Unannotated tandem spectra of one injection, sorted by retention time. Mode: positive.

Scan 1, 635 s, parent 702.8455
447.2917 ... 100; 117.0897 ... 95; 699.4847 ... 67; 365.1332 ... 64; 679.4598 ... 56; 467.3087 ... 56; 409.2670 ... 55; 305.8695 ... 49; 621.4146 ... 49; 438.7886 ... 48

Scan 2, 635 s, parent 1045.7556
1045.7489 ... 100; 853.5827 ... 32; 795.5374 ... 29; 796.5511 ... 28; 737.5009 ... 28; 1044.2119 ... 27; 563.3793 ... 26; 505.3287 ... 24; 1023.6919 ... 23; 87.0427 ... 21

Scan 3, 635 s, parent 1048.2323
1048.2301 ... 100; 1046.7072 ... 20; 1045.7527 ... 17; 1046.2529 ... 12; 1045.2491 ... 12; 1044.7311 ... 3; 1044.2252 ... 3; 737.5041 ... 3; 679.4568 ... 3; 621.4198 ... 2

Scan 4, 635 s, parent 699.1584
117.0900 ... 100; 563.3725 ... 79; 679.4547 ... 78; 525.3515 ... 74; 505.3336 ... 65; 99.0788 ... 63; 380.2440 ... 61; 215.1453 ... 58; 244.1653 ... 57; 325.2202 ... 57

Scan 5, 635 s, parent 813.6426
813.6390 ... 100; 283.2629 ... 8; 87.0413 ... 7; 153.1401 ... 6; 811.5865 ... 6; 284.2630 ... 5; 812.0552 ... 5; 809.6807 ... 4; 810.6224 ... 4; 337.1060 ... 3

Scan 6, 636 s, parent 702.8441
365.1364 ... 100; 99.0782 ... 86; 389.2521 ... 83; 505.3290 ... 73; 699.4728 ... 67; 438.2872 ... 62; 679.4628 ... 62; 447.2936 ... 60; 621.4146 ... 56; 467.3109 ... 55

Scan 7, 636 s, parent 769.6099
769.6142 ... 100; 101.0680 ... 6; 766.5632 ... 5; 767.6016 ... 4; 767.4890 ... 4; 766.5286 ... 4; 706.8230 ... 4; 732.9542 ... 4; 767.6405 ... 3; 371.9112 ... 3

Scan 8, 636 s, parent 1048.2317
1048.2285 ... 100; 1045.7480 ... 14; 1046.7115 ... 14; 1045.2516 ... 13; 1046.2494 ... 8; 1044.7258 ... 5; 737.4994 ... 2; 1044.2250 ... 2; 679.4578 ... 2; 853.5853 ... 2

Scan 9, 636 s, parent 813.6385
813.6388 ... 100; 811.6595 ... 6; 810.5554 ... 5; 809.6939 ... 4; 812.0478 ... 4; 810.6855 ... 4; 706.1503 ... 4; 811.2346 ... 3; 706.5180 ... 3; 283.2620 ... 3

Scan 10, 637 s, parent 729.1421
685.4321 ... 100; 706.8231 ... 76; 686.4398 ... 74; 706.4824 ... 70; 706.1495 ... 68; 725.5884 ... 51; 726.5909 ... 50; 727.4674 ... 45; 725.4803 ... 34; 707.1511 ... 33

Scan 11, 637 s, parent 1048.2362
1048.2322 ... 100; 1045.7544 ... 12; 1045.2494 ... 12; 1046.7042 ... 9; 1046.2639 ... 8; 1044.2253 ... 2; 1044.7443 ... 2; 621.4160 ... 2; 737.4965 ... 2; 853.5974 ... 2

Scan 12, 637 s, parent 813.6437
813.6406 ... 100; 283.2628 ... 14; 87.0444 ... 10; 809.6886 ... 7; 812.0436 ... 6; 284.2627 ... 5; 811.6357 ... 5; 810.5802 ... 5; 811.5921 ... 5; 805.5887 ... 5

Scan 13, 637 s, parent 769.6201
769.6176 ... 100; 766.5229 ... 6; 706.8184 ... 6; 706.4901 ... 5; 606.9746 ... 5; 765.6078 ... 5; 767.4648 ... 5; 767.6653 ... 5; 766.5721 ... 4; 766.6420 ... 4

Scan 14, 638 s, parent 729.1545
685.4319 ... 100; 706.4846 ... 83; 686.4410 ... 71; 706.8226 ... 70; 706.1506 ... 64; 725.5925 ... 60; 725.4960 ... 40; 727.4725 ... 37; 726.5953 ... 35; 707.1501 ... 22

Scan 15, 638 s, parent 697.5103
438.7886 ... 100; 380.2469 ... 90; 117.0891 ... 86; 267.1776 ... 81; 447.2944 ... 79; 247.8305 ... 74; 679.4630 ... 73; 409.7717 ... 69; 438.2893 ... 66; 99.0773 ... 59

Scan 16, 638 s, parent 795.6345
795.6336 ... 100; 793.4909 ... 81; 467.3104 ... 40; 612.4180 ... 31; 447.2928 ... 28; 117.0916 ... 25; 737.5113 ... 20; 496.3423 ... 19; 792.5236 ... 19; 563.3761 ... 19

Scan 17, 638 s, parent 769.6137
769.6169 ... 100; 101.0694 ... 8; 766.5335 ... 7; 767.6705 ... 6; 767.6177 ... 4; 284.2591 ... 4; 767.5671 ... 4; 706.4807 ... 4; 750.5062 ... 4; 487.2516 ... 4

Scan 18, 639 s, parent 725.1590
685.4365 ... 100; 706.4868 ... 76; 706.1522 ... 73; 725.1651 ... 73; 686.4351 ... 56; 706.8180 ... 56; 723.1658 ... 22; 723.5242 ... 20; 707.1592 ... 17; 722.4886 ... 14

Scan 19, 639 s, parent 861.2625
861.2655 ... 100; 857.6675 ... 43; 858.6683 ... 31; 859.6032 ... 21; 803.2240 ... 17; 859.2770 ... 16; 859.6794 ... 9; 802.8966 ... 7; 525.3625 ... 7; 858.5866 ... 7

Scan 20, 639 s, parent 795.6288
795.6285 ... 100; 793.4899 ... 73; 525.3506 ... 26; 438.2947 ... 24; 496.3358 ... 23; 81.0301 ... 18; 99.0793 ... 17; 706.1547 ... 16; 244.1695 ... 15; 389.2500 ... 15

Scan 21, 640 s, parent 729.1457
685.4410 ... 100; 706.8200 ... 78; 726.5954 ... 76; 706.4816 ... 76; 725.5955 ... 69; 706.1539 ... 69; 727.4756 ... 55; 725.4931 ... 54; 686.4373 ... 50; 725.8203 ... 41

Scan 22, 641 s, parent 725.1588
725.1544 ... 100; 685.4369 ... 86; 706.1553 ... 49; 686.4420 ... 36; 706.4932 ... 35; 706.8130 ... 25; 723.5119 ... 19; 723.1708 ... 13; 117.0905 ... 12; 707.1531 ... 10

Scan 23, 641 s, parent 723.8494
685.4333 ... 100; 686.4366 ... 38; 706.4752 ... 37; 87.0406 ... 35; 283.2618 ... 34; 721.4925 ... 28; 706.1579 ... 27; 723.8409 ... 26; 200.1213 ... 22; 101.0747 ... 18

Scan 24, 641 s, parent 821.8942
821.8972 ... 100; 820.2402 ... 40; 802.8889 ... 25; 803.5594 ... 25; 803.2219 ... 20; 819.9094 ... 18; 819.6118 ... 13; 803.8783 ... 12; 87.0438 ... 11; 706.4932 ... 10

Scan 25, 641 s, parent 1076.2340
1076.2275 ... 100; 1047.7330 ... 78; 1073.7439 ... 39; 1048.2446 ... 36; 1073.2638 ... 28; 1074.2645 ... 22; 1074.6439 ... 21; 988.6769 ... 16; 1049.2549 ... 16; 255.1587 ... 15

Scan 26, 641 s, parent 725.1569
725.1569 ... 100; 685.4329 ... 70; 686.4395 ... 33; 706.4897 ... 31; 706.1450 ... 28; 723.4963 ... 23; 87.0424 ... 14; 706.8212 ... 14; 707.1541 ... 12; 723.1626 ... 9

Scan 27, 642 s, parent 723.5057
685.4360 ... 100; 686.4435 ... 29; 87.0427 ... 26; 721.5027 ... 24; 706.1422 ... 24; 723.5076 ... 16; 720.4922 ... 15; 687.4356 ... 14; 706.4935 ... 14; 719.5928 ... 12

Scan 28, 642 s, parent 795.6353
795.6341 ... 100; 793.4887 ... 67; 467.3114 ... 20; 583.3958 ... 19; 438.2868 ... 19; 737.5069 ... 17; 793.5582 ... 17; 496.3312 ... 15; 505.3371 ... 15; 175.1333 ... 13

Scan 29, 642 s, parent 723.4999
685.4335 ... 100; 723.5008 ... 48; 87.0420 ... 27; 706.4850 ... 25; 686.4399 ... 25; 721.5104 ... 25; 175.1311 ... 19; 283.2609 ... 15; 229.1418 ... 15; 721.7987 ... 14

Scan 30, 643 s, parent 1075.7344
1075.7262 ... 100; 1073.2468 ... 29; 1047.7327 ... 21; 1073.7523 ... 13; 87.0415 ... 11; 1052.7372 ... 11; 969.7001 ... 10; 1048.7794 ... 10; 1053.2242 ... 9; 1048.7249 ... 8

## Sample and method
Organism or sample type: Homo sapiens
MS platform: maXis
Material: feces
Dataset: Danone fermentation study
MassIVE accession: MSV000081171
